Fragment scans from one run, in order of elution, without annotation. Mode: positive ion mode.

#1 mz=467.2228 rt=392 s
(67.935, 14)
(109.063, 21)
(151.074, 23)
(159.117, 27)
(165.093, 13)
(167.111, 15)
(175.096, 19)
(177.060, 14)
(177.088, 17)
(178.020, 13)
(256.145, 16)
(261.143, 14)
(309.148, 19)
(311.219, 14)
(323.165, 20)
(327.152, 14)
(343.747, 13)
(352.228, 17)
(388.245, 17)
(407.250, 25)
(423.726, 14)
(447.247, 51)
(448.249, 31)
(449.246, 18)
(453.251, 14)
(464.241, 23)
(464.287, 27)
(465.257, 100)

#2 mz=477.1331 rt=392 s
(137.057, 18)
(151.072, 48)
(152.074, 14)
(173.096, 22)
(191.097, 14)
(212.075, 18)
(231.133, 15)
(243.134, 17)
(261.140, 18)
(267.093, 15)
(277.080, 46)
(278.085, 19)
(281.114, 95)
(325.218, 28)
(349.173, 100)
(415.284, 19)
(441.208, 15)
(443.158, 16)
(443.218, 80)
(444.217, 39)
(445.187, 18)
(447.245, 19)
(449.229, 27)
(461.259, 18)
(463.266, 25)
(475.184, 15)
(475.295, 16)
(475.335, 18)

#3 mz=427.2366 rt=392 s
(95.081, 9)
(109.102, 13)
(120.096, 9)
(137.058, 16)
(151.073, 100)
(152.077, 17)
(153.055, 13)
(163.145, 11)
(174.107, 10)
(175.074, 28)
(176.075, 11)
(177.086, 13)
(189.090, 14)
(191.108, 9)
(203.105, 20)
(205.121, 15)
(211.149, 11)
(217.121, 20)
(219.137, 12)
(235.183, 9)
(243.141, 9)
(259.163, 13)
(275.237, 11)
(287.204, 11)
(289.247, 14)
(341.243, 15)
(407.267, 24)
(425.273, 17)

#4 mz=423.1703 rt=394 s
(97.966, 14)
(121.099, 18)
(129.067, 13)
(137.062, 26)
(149.123, 17)
(151.074, 100)
(151.109, 16)
(159.114, 12)
(163.077, 14)
(165.134, 13)
(174.031, 13)
(175.145, 20)
(177.092, 16)
(189.091, 30)
(191.104, 19)
(201.087, 18)
(201.123, 12)
(217.157, 12)
(224.073, 12)
(238.135, 13)
(239.107, 15)
(267.130, 15)
(285.177, 13)
(306.172, 12)
(343.175, 12)
(345.181, 12)
(407.255, 15)
(409.311, 18)

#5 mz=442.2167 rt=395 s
(109.099, 23)
(113.096, 18)
(123.080, 20)
(143.104, 25)
(145.100, 18)
(147.115, 42)
(151.074, 59)
(152.076, 40)
(167.068, 71)
(173.096, 18)
(176.082, 23)
(191.104, 100)
(216.103, 25)
(217.125, 18)
(217.193, 18)
(222.177, 20)
(257.223, 20)
(265.120, 18)
(268.015, 18)
(273.217, 24)
(327.088, 19)
(329.680, 19)
(342.222, 20)
(381.259, 19)
(421.245, 18)
(427.312, 20)
(439.268, 20)
(440.291, 24)

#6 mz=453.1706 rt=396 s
(74.988, 61)
(123.119, 63)
(137.059, 79)
(147.119, 62)
(153.056, 57)
(175.088, 60)
(185.131, 99)
(187.074, 72)
(199.146, 59)
(205.125, 74)
(227.187, 60)
(239.108, 61)
(255.128, 62)
(265.132, 68)
(286.904, 66)
(307.179, 61)
(336.394, 65)
(352.091, 66)
(359.216, 82)
(360.209, 60)
(379.261, 66)
(381.209, 59)
(396.253, 65)
(403.227, 76)
(423.252, 95)
(437.272, 59)
(451.227, 68)
(451.280, 100)

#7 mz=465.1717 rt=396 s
(135.114, 13)
(177.091, 16)
(215.106, 12)
(226.092, 12)
(233.149, 18)
(259.163, 13)
(271.205, 20)
(281.113, 94)
(282.117, 20)
(285.147, 12)
(287.147, 14)
(313.140, 16)
(315.193, 14)
(349.175, 33)
(389.210, 13)
(393.203, 17)
(407.215, 13)
(407.255, 26)
(431.214, 27)
(432.221, 12)
(432.254, 13)
(433.232, 49)
(447.249, 69)
(448.254, 29)
(451.361, 11)
(462.267, 18)
(463.243, 74)
(463.282, 100)

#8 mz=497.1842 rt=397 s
(93.072, 5)
(131.086, 6)
(175.143, 5)
(177.098, 5)
(189.086, 5)
(191.104, 13)
(203.118, 5)
(205.122, 5)
(209.011, 5)
(231.098, 5)
(259.138, 5)
(287.127, 5)
(290.180, 5)
(297.105, 6)
(342.189, 5)
(354.181, 5)
(355.188, 6)
(367.222, 6)
(397.189, 5)
(420.171, 5)
(438.282, 9)
(451.246, 5)
(453.261, 100)
(454.263, 75)
(455.264, 23)
(479.264, 5)
(494.562, 8)
(495.276, 12)

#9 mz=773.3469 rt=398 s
(284.214, 4)
(343.223, 100)
(344.225, 40)
(345.232, 8)
(453.260, 33)
(454.270, 4)
(771.479, 8)

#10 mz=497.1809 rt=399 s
(159.117, 4)
(189.086, 4)
(191.105, 5)
(226.955, 5)
(241.115, 5)
(369.241, 4)
(453.259, 100)
(454.261, 44)
(455.267, 18)
(479.267, 5)
(494.562, 7)
(495.268, 6)

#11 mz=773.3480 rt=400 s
(216.051, 7)
(234.257, 6)
(273.225, 5)
(300.110, 5)
(325.119, 5)
(343.222, 100)
(343.921, 5)
(344.229, 25)
(345.230, 8)
(437.880, 5)
(451.277, 6)
(453.258, 12)
(454.260, 7)
(458.188, 5)
(462.697, 5)
(466.256, 6)
(476.294, 5)
(479.287, 5)
(490.997, 5)
(495.314, 5)
(497.285, 5)
(506.671, 6)
(533.271, 5)
(597.457, 5)
(657.138, 5)
(729.403, 5)
(771.414, 7)
(771.496, 6)

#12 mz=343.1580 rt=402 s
(121.066, 50)
(133.100, 51)
(146.102, 41)
(147.121, 50)
(175.098, 50)
(176.086, 45)
(177.084, 41)
(177.111, 43)
(189.055, 40)
(191.104, 40)
(193.123, 41)
(203.143, 53)
(217.104, 47)
(237.165, 71)
(240.234, 43)
(257.181, 48)
(283.200, 50)
(286.303, 73)
(297.188, 50)
(301.139, 82)
(302.912, 42)
(303.235, 52)
(305.327, 55)
(314.659, 45)
(325.194, 43)
(327.201, 58)
(341.211, 100)
(341.274, 62)

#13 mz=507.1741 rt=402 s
(118.073, 26)
(175.075, 43)
(186.066, 24)
(189.096, 25)
(190.099, 24)
(197.057, 35)
(207.007, 24)
(213.045, 26)
(219.095, 25)
(273.213, 40)
(277.083, 47)
(299.162, 37)
(339.122, 24)
(351.150, 27)
(370.186, 25)
(403.193, 35)
(406.174, 37)
(407.192, 28)
(411.242, 32)
(419.215, 40)
(434.240, 26)
(445.243, 29)
(447.246, 48)
(449.257, 46)
(461.282, 26)
(489.262, 100)
(490.257, 70)
(505.250, 26)

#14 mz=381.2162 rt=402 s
(136.111, 18)
(137.059, 20)
(161.053, 18)
(173.101, 17)
(175.151, 20)
(181.083, 15)
(185.106, 16)
(194.131, 15)
(203.101, 26)
(213.101, 81)
(214.106, 25)
(231.100, 17)
(249.146, 38)
(255.147, 86)
(256.151, 66)
(260.113, 17)
(267.204, 15)
(278.026, 17)
(283.209, 16)
(290.108, 19)
(297.197, 64)
(301.135, 36)
(303.151, 15)
(321.205, 16)
(339.243, 100)
(340.241, 26)
(343.161, 16)
(366.215, 25)

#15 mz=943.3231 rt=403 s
(169.050, 16)
(170.069, 9)
(175.085, 10)
(187.147, 14)
(193.081, 13)
(195.061, 10)
(245.188, 14)
(249.113, 10)
(273.219, 20)
(274.228, 18)
(313.224, 11)
(423.254, 17)
(441.263, 100)
(442.262, 37)
(445.234, 14)
(446.236, 10)
(447.245, 9)
(460.221, 12)
(463.254, 11)
(481.258, 27)
(482.254, 12)
(482.294, 11)
(489.251, 10)
(503.241, 51)
(509.306, 14)
(572.076, 12)
(723.878, 10)
(941.510, 13)

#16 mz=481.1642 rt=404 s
(177.087, 44)
(193.081, 51)
(194.085, 13)
(197.056, 16)
(226.097, 14)
(243.136, 16)
(245.149, 45)
(246.153, 14)
(255.098, 14)
(259.165, 22)
(261.145, 66)
(262.150, 13)
(275.163, 18)
(295.128, 14)
(323.159, 13)
(329.210, 13)
(363.155, 15)
(381.166, 39)
(407.255, 19)
(446.240, 18)
(447.249, 24)
(448.253, 22)
(449.226, 14)
(461.264, 27)
(463.281, 100)
(464.283, 65)
(465.290, 23)
(479.276, 91)

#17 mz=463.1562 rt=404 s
(127.149, 8)
(133.100, 12)
(161.058, 12)
(185.104, 9)
(192.111, 14)
(200.972, 8)
(231.135, 15)
(232.145, 8)
(281.114, 100)
(282.113, 23)
(294.081, 8)
(299.139, 8)
(301.209, 14)
(309.184, 11)
(311.119, 8)
(323.161, 9)
(339.167, 11)
(363.192, 26)
(365.171, 17)
(376.194, 9)
(407.258, 10)
(411.295, 8)
(431.220, 17)
(445.234, 38)
(446.239, 18)
(447.242, 19)
(461.230, 12)
(461.266, 20)

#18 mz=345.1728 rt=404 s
(106.037, 9)
(109.098, 10)
(116.148, 9)
(123.034, 10)
(131.083, 11)
(135.116, 10)
(160.090, 14)
(169.994, 11)
(198.063, 11)
(200.073, 11)
(217.120, 9)
(219.115, 11)
(240.230, 12)
(242.087, 10)
(253.069, 10)
(255.052, 10)
(261.064, 11)
(261.112, 10)
(264.124, 12)
(267.117, 9)
(283.201, 13)
(286.317, 11)
(297.197, 9)
(327.234, 14)
(328.208, 9)
(328.233, 11)
(329.247, 9)
(343.224, 100)

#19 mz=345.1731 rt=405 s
(105.066, 28)
(144.089, 26)
(156.114, 45)
(162.937, 29)
(175.038, 34)
(181.118, 29)
(187.951, 26)
(198.959, 33)
(207.033, 28)
(231.169, 31)
(237.042, 35)
(245.099, 37)
(246.100, 28)
(283.953, 26)
(290.166, 34)
(302.138, 33)
(327.185, 24)
(329.156, 35)
(343.175, 23)
(343.223, 100)

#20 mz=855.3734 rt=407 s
(245.073, 12)
(246.078, 4)
(272.171, 4)
(273.223, 5)
(357.200, 12)
(358.206, 4)
(359.217, 28)
(359.253, 8)
(360.222, 7)
(473.269, 10)
(474.268, 5)
(519.305, 100)
(520.309, 40)
(521.312, 7)

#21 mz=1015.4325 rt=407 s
(199.032, 4)
(245.077, 9)
(473.264, 7)
(517.287, 5)
(519.305, 100)
(519.416, 5)
(520.311, 37)
(521.318, 7)

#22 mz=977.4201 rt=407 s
(177.089, 6)
(195.150, 5)
(245.078, 6)
(245.150, 5)
(277.080, 5)
(328.161, 4)
(410.278, 9)
(449.221, 5)
(449.269, 4)
(461.269, 5)
(463.280, 11)
(464.284, 11)
(475.205, 6)
(476.216, 8)
(477.211, 11)
(477.260, 5)
(479.276, 14)
(480.278, 14)
(481.290, 100)
(482.293, 27)
(483.292, 10)
(519.307, 22)
(520.310, 8)
(537.326, 5)

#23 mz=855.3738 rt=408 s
(245.077, 9)
(313.178, 6)
(357.203, 14)
(359.218, 29)
(360.224, 6)
(519.306, 100)
(520.311, 31)
(521.315, 8)

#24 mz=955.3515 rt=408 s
(175.072, 9)
(205.162, 8)
(222.058, 6)
(243.135, 7)
(247.137, 7)
(277.080, 30)
(281.119, 11)
(345.139, 12)
(359.158, 7)
(377.176, 6)
(427.189, 7)
(431.218, 11)
(441.205, 14)
(442.208, 35)
(443.215, 21)
(444.222, 8)
(459.213, 100)
(460.215, 32)
(461.230, 34)
(462.224, 17)
(463.273, 26)
(464.253, 9)
(464.288, 19)
(465.262, 17)
(507.267, 6)
(519.306, 26)
(520.306, 12)
(953.504, 7)

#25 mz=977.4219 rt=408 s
(167.068, 5)
(175.109, 7)
(177.089, 16)
(227.134, 4)
(233.143, 4)
(246.088, 4)
(272.168, 4)
(277.087, 8)
(280.137, 4)
(310.102, 5)
(329.186, 4)
(366.224, 5)
(404.952, 4)
(426.189, 4)
(463.279, 10)
(465.280, 5)
(474.265, 6)
(475.207, 10)
(477.219, 5)
(478.342, 4)
(479.273, 28)
(480.278, 9)
(481.291, 100)
(482.293, 27)
(483.294, 10)
(486.857, 6)
(519.307, 25)
(536.280, 4)

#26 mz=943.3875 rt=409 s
(163.110, 4)
(227.146, 5)
(245.078, 5)
(246.084, 4)
(269.098, 6)
(271.173, 5)
(328.237, 5)
(343.176, 5)
(394.280, 5)
(421.147, 5)
(441.257, 5)
(442.198, 6)
(443.217, 13)
(444.219, 11)
(445.234, 46)
(445.319, 7)
(446.062, 4)
(446.234, 19)
(447.249, 100)
(448.251, 38)
(449.259, 18)
(450.262, 5)
(451.280, 93)
(452.281, 23)
(453.295, 7)
(473.257, 7)
(519.306, 27)
(520.307, 15)

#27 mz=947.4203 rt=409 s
(226.948, 5)
(446.237, 4)
(447.249, 37)
(448.251, 15)
(449.260, 11)
(451.281, 100)
(452.283, 22)
(453.286, 7)
(519.306, 15)
(520.313, 5)

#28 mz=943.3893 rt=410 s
(245.080, 9)
(301.169, 5)
(388.183, 4)
(443.218, 9)
(444.228, 5)
(445.231, 51)
(445.303, 5)
(446.233, 15)
(446.288, 5)
(447.248, 68)
(448.252, 28)
(449.262, 12)
(451.279, 100)
(451.804, 6)
(452.280, 25)
(453.288, 5)
(519.308, 31)
(520.317, 16)
(538.300, 5)
(559.186, 4)

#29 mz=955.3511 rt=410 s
(173.137, 11)
(243.134, 22)
(244.147, 10)
(273.216, 11)
(277.081, 17)
(289.089, 11)
(324.165, 11)
(362.933, 11)
(385.175, 24)
(386.178, 12)
(431.211, 20)
(442.208, 21)
(443.213, 18)
(445.222, 12)
(451.275, 14)
(453.275, 14)
(457.235, 16)
(459.213, 100)
(460.215, 47)
(461.227, 69)
(461.312, 14)
(462.233, 26)
(462.269, 12)
(463.245, 44)
(463.280, 34)
(464.242, 10)
(465.260, 18)
(519.307, 47)

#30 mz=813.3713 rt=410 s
(111.041, 11)
(119.085, 13)
(173.075, 9)
(220.939, 9)
(245.078, 24)
(263.022, 8)
(286.069, 9)
(313.232, 16)
(317.207, 61)
(318.211, 20)
(318.249, 9)
(320.240, 11)
(343.174, 10)
(343.228, 10)
(407.763, 11)
(447.252, 17)
(450.283, 9)
(473.262, 17)
(474.269, 13)
(494.309, 10)
(509.339, 9)
(519.305, 100)
(520.233, 9)
(520.308, 37)
(521.312, 11)
(537.304, 12)
(699.183, 9)
(747.381, 11)

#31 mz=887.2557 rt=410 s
(153.055, 4)
(189.165, 5)
(199.034, 5)
(231.203, 5)
(245.076, 14)
(246.079, 4)
(257.239, 5)
(325.151, 5)
(362.922, 4)
(377.288, 5)
(383.212, 5)
(387.250, 7)
(388.257, 11)
(390.228, 5)
(391.101, 6)
(407.249, 4)
(426.266, 5)
(430.892, 5)
(445.241, 5)
(447.245, 10)
(461.024, 5)
(461.234, 4)
(474.263, 5)
(519.305, 100)
(520.310, 20)
(535.271, 8)
(538.321, 4)
(795.088, 5)

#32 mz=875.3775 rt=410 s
(245.077, 12)
(378.213, 10)
(379.224, 100)
(380.226, 23)
(381.227, 8)
(452.284, 4)
(473.258, 8)
(519.305, 60)
(520.308, 21)
(521.319, 7)

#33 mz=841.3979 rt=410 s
(95.089, 6)
(106.951, 4)
(188.219, 5)
(191.113, 6)
(197.056, 4)
(207.099, 5)
(243.060, 4)
(245.074, 21)
(246.081, 5)
(251.136, 5)
(328.201, 5)
(341.207, 9)
(345.173, 5)
(345.237, 36)
(346.240, 21)
(349.178, 8)
(364.030, 6)
(406.266, 5)
(443.226, 5)
(473.254, 5)
(481.297, 6)
(498.908, 5)
(519.303, 100)
(519.372, 5)
(519.407, 5)
(520.308, 48)
(521.330, 6)
(653.857, 5)

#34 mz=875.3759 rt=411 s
(245.076, 15)
(375.252, 4)
(378.216, 14)
(379.223, 100)
(380.226, 30)
(383.216, 9)
(447.243, 8)
(451.279, 4)
(473.270, 7)
(474.271, 6)
(507.272, 4)
(519.305, 49)
(520.309, 37)
(537.318, 5)

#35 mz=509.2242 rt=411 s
(91.052, 32)
(122.006, 31)
(147.119, 26)
(167.071, 26)
(175.007, 26)
(189.162, 41)
(195.058, 28)
(203.107, 27)
(204.183, 30)
(217.199, 26)
(225.084, 27)
(231.067, 26)
(247.031, 29)
(266.009, 29)
(283.169, 27)
(299.159, 26)
(341.204, 27)
(349.267, 26)
(360.168, 30)
(361.173, 47)
(467.791, 54)
(468.230, 32)
(480.311, 26)
(481.217, 26)
(492.287, 31)
(493.284, 26)
(507.269, 100)
(507.325, 51)

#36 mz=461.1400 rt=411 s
(137.060, 37)
(145.106, 29)
(183.141, 26)
(187.074, 36)
(201.086, 31)
(203.147, 30)
(243.136, 100)
(244.153, 27)
(278.096, 30)
(294.116, 26)
(295.139, 27)
(311.206, 29)
(349.173, 56)
(377.207, 29)
(385.174, 96)
(386.183, 27)
(403.184, 26)
(404.191, 30)
(407.257, 31)
(421.234, 29)
(427.192, 26)
(432.233, 27)
(433.222, 31)
(443.212, 64)
(445.237, 97)
(446.239, 67)
(447.249, 27)
(458.279, 31)

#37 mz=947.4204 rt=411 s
(163.075, 8)
(178.119, 7)
(187.033, 7)
(210.128, 7)
(220.141, 8)
(300.186, 7)
(348.360, 7)
(445.228, 10)
(447.251, 60)
(448.248, 11)
(449.260, 16)
(450.270, 9)
(451.278, 100)
(452.279, 24)
(457.183, 7)
(461.217, 9)
(463.240, 10)
(465.260, 12)
(473.271, 8)
(485.230, 8)
(486.892, 7)
(509.317, 18)
(519.304, 21)
(520.311, 10)
(521.299, 9)
(581.232, 7)
(587.282, 7)
(607.381, 8)

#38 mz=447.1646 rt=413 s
(107.083, 18)
(119.081, 11)
(143.080, 11)
(147.116, 11)
(157.088, 12)
(158.105, 13)
(169.077, 16)
(173.082, 12)
(183.087, 12)
(199.066, 13)
(205.042, 12)
(213.101, 11)
(217.116, 16)
(227.116, 11)
(240.105, 11)
(257.118, 12)
(265.118, 14)
(266.142, 12)
(288.204, 12)
(312.144, 12)
(323.134, 13)
(355.234, 13)
(370.707, 12)
(379.226, 19)
(387.231, 14)
(388.237, 19)
(444.220, 26)
(445.233, 100)

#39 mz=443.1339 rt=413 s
(129.068, 57)
(137.058, 52)
(145.099, 47)
(149.128, 40)
(153.057, 36)
(159.116, 38)
(161.060, 54)
(167.066, 72)
(170.111, 38)
(175.075, 69)
(185.128, 62)
(187.074, 64)
(191.105, 97)
(201.090, 53)
(203.106, 45)
(213.089, 41)
(215.103, 83)
(216.111, 49)
(217.086, 40)
(220.164, 36)
(229.130, 41)
(290.112, 39)
(377.257, 51)
(407.262, 40)
(423.252, 40)
(424.287, 57)
(441.253, 47)
(441.301, 100)

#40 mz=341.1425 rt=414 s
(109.100, 34)
(131.083, 34)
(151.079, 41)
(152.941, 38)
(155.089, 43)
(163.084, 49)
(181.027, 35)
(187.155, 33)
(191.038, 39)
(201.104, 40)
(201.162, 76)
(221.139, 33)
(222.197, 37)
(233.064, 38)
(246.122, 39)
(257.154, 73)
(261.189, 35)
(267.976, 35)
(271.128, 36)
(275.147, 38)
(283.201, 45)
(294.216, 33)
(299.195, 38)
(301.079, 41)
(301.139, 36)
(303.216, 60)
(327.217, 34)
(339.186, 100)

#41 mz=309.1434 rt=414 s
(110.100, 41)
(111.119, 54)
(137.017, 70)
(149.021, 46)
(158.976, 46)
(161.096, 37)
(199.114, 55)
(221.089, 36)
(221.147, 82)
(229.074, 53)
(233.225, 35)
(241.118, 55)
(250.174, 39)
(283.024, 68)
(288.144, 100)

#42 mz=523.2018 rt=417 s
(215.177, 19)
(219.133, 14)
(223.120, 13)
(266.152, 13)
(275.159, 26)
(283.129, 56)
(287.159, 31)
(296.137, 58)
(297.142, 41)
(298.144, 22)
(327.194, 23)
(369.253, 13)
(377.171, 17)
(445.269, 43)
(449.275, 14)
(463.278, 40)
(464.281, 15)
(467.274, 35)
(493.283, 17)
(497.725, 14)
(504.287, 18)
(505.289, 100)
(506.291, 31)
(507.303, 45)
(508.302, 14)
(509.316, 18)
(520.304, 26)
(521.285, 64)

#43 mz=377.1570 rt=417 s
(111.079, 46)
(121.104, 37)
(123.043, 34)
(135.005, 40)
(141.064, 37)
(165.090, 34)
(203.101, 34)
(221.131, 33)
(225.081, 32)
(227.100, 36)
(228.058, 32)
(242.923, 39)
(248.045, 31)
(257.223, 31)
(271.004, 32)
(301.139, 100)
(309.199, 36)
(317.121, 36)
(319.147, 44)
(321.173, 37)
(331.155, 32)
(331.217, 39)
(339.162, 43)
(341.118, 32)
(354.188, 32)
(359.258, 34)
(374.228, 36)
(375.247, 38)

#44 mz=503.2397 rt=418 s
(129.090, 5)
(137.059, 5)
(139.074, 11)
(151.074, 9)
(157.084, 6)
(161.129, 5)
(171.067, 6)
(173.129, 5)
(175.077, 5)
(183.065, 5)
(187.146, 7)
(199.100, 6)
(201.165, 6)
(203.142, 7)
(205.151, 5)
(211.094, 5)
(233.117, 5)
(393.276, 5)
(413.297, 6)
(421.262, 5)
(439.284, 11)
(457.291, 6)
(463.275, 7)
(467.310, 6)
(485.324, 100)
(486.328, 21)
(487.323, 5)
(503.239, 10)

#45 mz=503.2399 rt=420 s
(139.071, 6)
(183.063, 4)
(199.095, 8)
(211.097, 4)
(393.272, 5)
(395.293, 4)
(439.282, 13)
(457.284, 4)
(463.280, 5)
(485.325, 100)
(486.328, 30)
(487.331, 7)
(503.244, 9)

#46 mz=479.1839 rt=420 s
(135.081, 12)
(149.056, 12)
(175.075, 30)
(176.045, 12)
(188.085, 13)
(191.102, 16)
(205.115, 12)
(217.154, 14)
(229.135, 13)
(255.175, 14)
(257.159, 19)
(261.146, 17)
(283.266, 12)
(299.199, 13)
(301.213, 47)
(302.209, 12)
(329.176, 14)
(331.134, 12)
(362.186, 14)
(363.186, 20)
(381.217, 13)
(407.229, 13)
(461.266, 31)
(462.260, 16)
(463.279, 100)
(464.286, 20)
(477.238, 12)
(477.301, 51)

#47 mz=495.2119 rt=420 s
(107.050, 44)
(108.092, 46)
(123.124, 46)
(145.110, 57)
(151.081, 64)
(151.113, 52)
(179.063, 100)
(212.048, 50)
(214.168, 90)
(229.118, 47)
(239.086, 47)
(241.112, 64)
(245.083, 53)
(260.180, 50)
(274.227, 53)
(275.064, 55)
(286.012, 52)
(319.090, 45)
(323.205, 45)
(325.197, 48)
(327.080, 51)
(369.232, 50)
(381.213, 61)
(408.177, 55)
(451.239, 53)
(451.276, 92)
(463.283, 76)
(493.297, 78)

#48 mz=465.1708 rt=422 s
(163.074, 10)
(173.129, 9)
(177.089, 19)
(178.092, 9)
(189.084, 7)
(259.167, 9)
(281.142, 8)
(297.108, 9)
(301.210, 10)
(323.158, 18)
(348.166, 9)
(362.143, 9)
(363.154, 10)
(364.165, 8)
(379.181, 13)
(407.217, 11)
(430.251, 8)
(431.222, 13)
(433.238, 8)
(445.230, 38)
(446.240, 23)
(447.248, 26)
(448.250, 20)
(448.380, 9)
(449.258, 11)
(462.237, 10)
(463.243, 92)
(463.280, 100)

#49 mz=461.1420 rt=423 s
(97.102, 43)
(175.074, 77)
(175.142, 37)
(177.088, 46)
(211.069, 47)
(211.162, 37)
(212.075, 48)
(221.110, 36)
(238.128, 35)
(257.148, 40)
(259.167, 50)
(311.199, 35)
(313.142, 36)
(319.123, 46)
(343.160, 63)
(345.146, 73)
(349.184, 39)
(363.149, 57)
(377.208, 46)
(385.174, 71)
(400.463, 38)
(403.133, 41)
(409.269, 61)
(433.238, 35)
(445.232, 87)
(447.242, 63)
(459.216, 100)
(459.259, 46)

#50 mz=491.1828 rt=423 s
(103.037, 46)
(137.053, 60)
(140.073, 48)
(161.098, 44)
(189.167, 45)
(199.156, 58)
(219.112, 44)
(265.137, 48)
(271.204, 46)
(273.223, 45)
(279.032, 47)
(299.138, 47)
(317.153, 44)
(334.142, 43)
(352.180, 54)
(389.191, 43)
(430.250, 43)
(430.763, 52)
(433.269, 100)
(439.263, 64)
(439.770, 46)
(448.296, 47)
(459.788, 50)
(460.285, 76)
(476.789, 45)
(477.257, 57)
(489.257, 70)
(489.327, 84)

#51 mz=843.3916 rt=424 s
(163.171, 8)
(203.109, 7)
(219.135, 6)
(226.951, 6)
(270.974, 7)
(341.211, 7)
(347.194, 6)
(357.706, 7)
(363.115, 7)
(368.882, 6)
(369.243, 13)
(375.176, 7)
(376.198, 11)
(399.222, 6)
(433.269, 100)
(434.271, 51)
(434.384, 7)
(435.284, 8)
(436.282, 6)
(437.081, 7)
(451.278, 56)
(452.281, 37)
(474.312, 7)
(525.296, 7)
(579.323, 6)
(619.246, 6)
(840.559, 6)
(841.562, 9)

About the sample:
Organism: Cyanobacteria
Acquired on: maXis
Preparation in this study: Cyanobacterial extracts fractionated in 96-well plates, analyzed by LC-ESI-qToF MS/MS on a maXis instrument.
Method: LC-ESI-qToF MS/MS, maXis
Project: Cyanobacteria
Accession: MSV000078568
